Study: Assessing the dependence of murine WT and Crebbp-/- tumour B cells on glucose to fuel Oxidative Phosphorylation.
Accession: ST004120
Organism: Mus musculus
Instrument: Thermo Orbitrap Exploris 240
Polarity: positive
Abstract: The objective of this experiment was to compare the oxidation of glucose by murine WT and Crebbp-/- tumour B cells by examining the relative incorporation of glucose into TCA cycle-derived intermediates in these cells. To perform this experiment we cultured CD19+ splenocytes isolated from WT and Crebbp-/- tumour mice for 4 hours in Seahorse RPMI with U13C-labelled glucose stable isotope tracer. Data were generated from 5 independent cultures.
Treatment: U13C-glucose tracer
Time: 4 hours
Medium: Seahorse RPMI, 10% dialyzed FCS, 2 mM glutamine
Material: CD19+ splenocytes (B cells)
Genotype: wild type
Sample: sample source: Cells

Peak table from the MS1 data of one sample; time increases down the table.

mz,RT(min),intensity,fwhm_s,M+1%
456.156,7.04,5.0e4,15,-
229.118,7.04,4.3e4,52,-
447.161,7.05,1.9e5,32,-
467.147,7.05,8.3e4,24,-
275.091,7.05,8.0e4,24,-
657.256,7.05,7.7e4,33,-
209.069,7.05,4.1e4,19,-
214.107,7.05,4.0e4,6,-
85.076,7.07,8.6e5,7,-
98.071,7.07,4.6e5,4,-
126.103,7.07,1.3e5,12,-
101.071,7.07,1.2e5,5,-
182.084,7.07,5.5e4,12,-
264.159,7.07,4.7e4,48,-
238.092,7.07,4.1e4,18,-
248.113,7.08,6.7e4,14,-
402.144,7.08,5.7e4,23,-
281.150,7.08,4.5e4,32,-
164.143,7.10,4.2e5,216,-
406.223,7.10,6.4e4,78,-
213.185,7.10,5.6e4,31,-
316.069,7.10,5.3e4,43,-
185.092,7.10,5.2e4,25,-
212.139,7.11,7.9e4,11,-
664.117,7.11,5.4e4,31,-
551.210,7.11,5.4e4,16,-
227.128,7.11,4.0e4,8,-
98.071,7.13,4.2e5,4,-
486.281,7.13,1.7e5,40,-
176.092,7.13,1.0e5,63,-
235.076,7.13,5.5e4,7,-
237.076,7.13,5.2e4,30,-
154.086,7.13,4.6e4,45,-
125.071,7.13,4.3e4,31,-
300.645,7.13,4.0e4,20,-
212.089,7.15,6.5e5,17,-
445.667,7.15,9.6e4,26,-
442.157,7.15,6.5e4,23,-
658.248,7.15,5.1e4,26,-
200.128,7.15,4.2e4,20,-
105.068,7.15,4.0e4,19,-
339.621,7.16,3.4e5,32,31
656.253,7.16,2.6e5,35,-
461.139,7.16,1.4e5,35,-
240.171,7.16,5.3e4,40,-
209.128,7.16,4.3e4,8,-
212.109,7.18,8.4e4,22,-
291.640,7.18,6.9e4,18,-
452.218,7.18,5.9e4,7,-
375.117,7.18,5.3e4,5,-
289.139,7.18,5.1e4,89,-
102.055,7.19,3.2e5,10,-
241.130,7.19,2.8e5,9,-
74.060,7.19,2.2e5,15,-
168.069,7.19,1.1e5,65,-
313.047,7.19,6.9e4,16,-
331.154,7.19,6.2e4,11,-
336.613,7.19,5.8e4,20,-
189.123,7.19,5.1e4,14,-
199.108,7.19,4.1e4,8,-
235.077,7.21,6.8e4,10,-
86.097,7.21,5.4e4,23,-
290.072,7.21,5.0e4,24,-
173.117,7.21,4.8e4,25,-
296.052,7.21,4.6e4,25,-
382.201,7.22,4.5e5,58,-
216.066,7.22,1.0e5,17,-
290.123,7.22,9.3e4,73,-
425.188,7.22,5.6e4,46,-
234.086,7.22,5.2e4,18,-
174.113,7.22,5.0e4,49,-
447.692,7.22,4.8e4,41,-
164.029,7.22,4.0e4,7,-
236.073,7.24,3.9e5,28,-
195.121,7.24,2.4e5,100,-
193.095,7.24,1.8e5,18,-
349.118,7.24,9.2e4,22,-
340.619,7.24,8.8e4,5,-
324.110,7.24,4.8e4,7,-
438.179,7.24,4.5e4,16,-
602.112,7.24,4.5e4,13,-
212.118,7.24,4.0e4,12,-
487.280,7.25,1.1e5,11,-
332.149,7.25,7.4e4,90,-
109.076,7.25,7.1e4,8,-
335.158,7.25,5.4e4,30,-
427.154,7.25,5.1e4,35,-
234.069,7.25,5.1e4,11,-
420.161,7.25,4.5e4,10,-
420.148,7.25,4.4e4,9,-
283.263,7.25,4.2e4,6,-
405.199,7.27,3.6e5,36,21
276.192,7.27,3.3e5,10,14
252.049,7.27,6.9e4,21,-
209.073,7.27,6.7e4,12,-
436.126,7.27,6.5e4,11,-
372.319,7.27,4.3e4,14,-
616.288,7.27,4.1e4,27,-
212.105,7.29,2.5e5,4,-
592.162,7.29,6.3e4,4,-
507.673,7.29,5.9e4,4,-
300.202,7.29,4.6e4,12,-
175.108,7.29,4.2e4,41,-
295.227,7.29,4.2e4,10,-
172.153,7.29,4.1e4,53,-
570.180,7.30,3.5e5,7,18
191.103,7.30,9.6e4,8,-
132.066,7.32,5.8e5,3,-
381.074,7.32,9.2e4,6,-
574.095,7.32,8.5e4,10,-
579.111,7.32,8.2e4,9,-
439.211,7.32,7.7e4,62,-
524.135,7.32,7.5e4,16,-
695.195,7.32,7.5e4,5,-
106.075,7.32,4.9e4,37,-
326.160,7.32,4.4e4,42,-
314.179,7.32,4.0e4,21,-
169.986,7.33,2.3e5,6,-
224.128,7.33,1.1e5,78,-
486.102,7.33,9.7e4,6,-
506.089,7.33,9.6e4,4,-
673.213,7.33,8.0e4,7,-
295.001,7.33,7.0e4,5,-
405.190,7.33,6.1e4,61,-
500.071,7.33,6.0e4,4,-
168.113,7.33,3.9e4,8,-
273.019,7.35,1.2e5,17,-
194.102,7.35,9.1e4,22,-
174.087,7.35,6.8e4,19,-
212.115,7.35,6.6e4,45,-
546.614,7.35,6.3e4,7,-
209.154,7.35,5.5e4,50,-
242.158,7.35,5.2e4,123,-
859.151,7.36,3.2e5,15,28
525.044,7.36,1.0e5,14,-
330.010,7.36,7.1e4,14,-
735.137,7.36,6.3e4,13,-
485.109,7.36,6.2e4,7,-
103.131,7.36,5.5e4,15,-
579.278,7.36,4.7e4,54,-
587.139,7.38,3.9e5,15,-
712.154,7.38,3.6e5,13,21
565.188,7.38,6.3e4,8,-
200.128,7.38,4.7e4,11,-
237.185,7.38,4.4e4,12,-
337.110,7.39,1.9e5,18,-
214.102,7.39,1.6e5,72,-
270.010,7.39,1.0e5,12,-
835.585,7.39,7.2e4,6,-
878.620,7.39,6.2e4,8,-
479.115,7.39,6.1e4,10,-
380.174,7.39,5.5e4,32,-
229.085,7.39,5.4e4,8,-
691.600,7.39,4.4e4,12,-
132.068,7.41,2.3e5,6,-
127.021,7.41,1.3e5,7,-
643.108,7.41,9.6e4,8,-
893.137,7.41,8.3e4,6,-
710.570,7.41,8.1e4,9,-
708.093,7.41,8.0e4,6,-
762.086,7.41,7.9e4,6,-
813.636,7.41,7.0e4,7,-
246.022,7.41,5.1e4,24,-
811.660,7.41,4.8e4,6,-
179.064,7.41,4.5e4,9,-
86.060,7.42,7.1e5,27,-
175.123,7.42,5.1e5,157,-
143.049,7.42,4.8e5,10,-
876.110,7.42,2.6e5,8,23
697.102,7.42,2.0e5,6,49
699.579,7.42,1.2e5,6,46
114.055,7.42,1.2e5,7,-
650.059,7.42,1.0e5,10,-
393.078,7.42,9.5e4,7,-
830.630,7.42,9.4e4,5,68
898.092,7.42,9.3e4,8,-
812.158,7.42,8.8e4,7,-
588.142,7.42,8.8e4,15,-
700.578,7.42,8.7e4,6,-
167.049,7.42,8.6e4,12,-
520.088,7.42,8.4e4,7,-
822.116,7.42,8.0e4,5,-
582.547,7.42,6.8e4,6,-
226.107,7.42,6.4e4,16,-
225.123,7.42,6.4e4,85,-
816.114,7.42,6.2e4,11,-
854.195,7.42,6.2e4,10,-
770.600,7.42,5.8e4,6,-
212.118,7.42,5.7e4,7,-
593.538,7.42,5.6e4,6,-
884.624,7.42,5.6e4,6,-
332.517,7.42,5.5e4,8,-
574.563,7.42,5.2e4,6,-
751.129,7.42,5.0e4,6,-
408.369,7.42,4.7e4,15,-
252.036,7.42,4.6e4,8,-
317.171,7.42,4.6e4,52,-
213.095,7.44,6.7e5,84,-
518.093,7.44,3.6e5,9,-
751.096,7.44,3.2e5,8,25
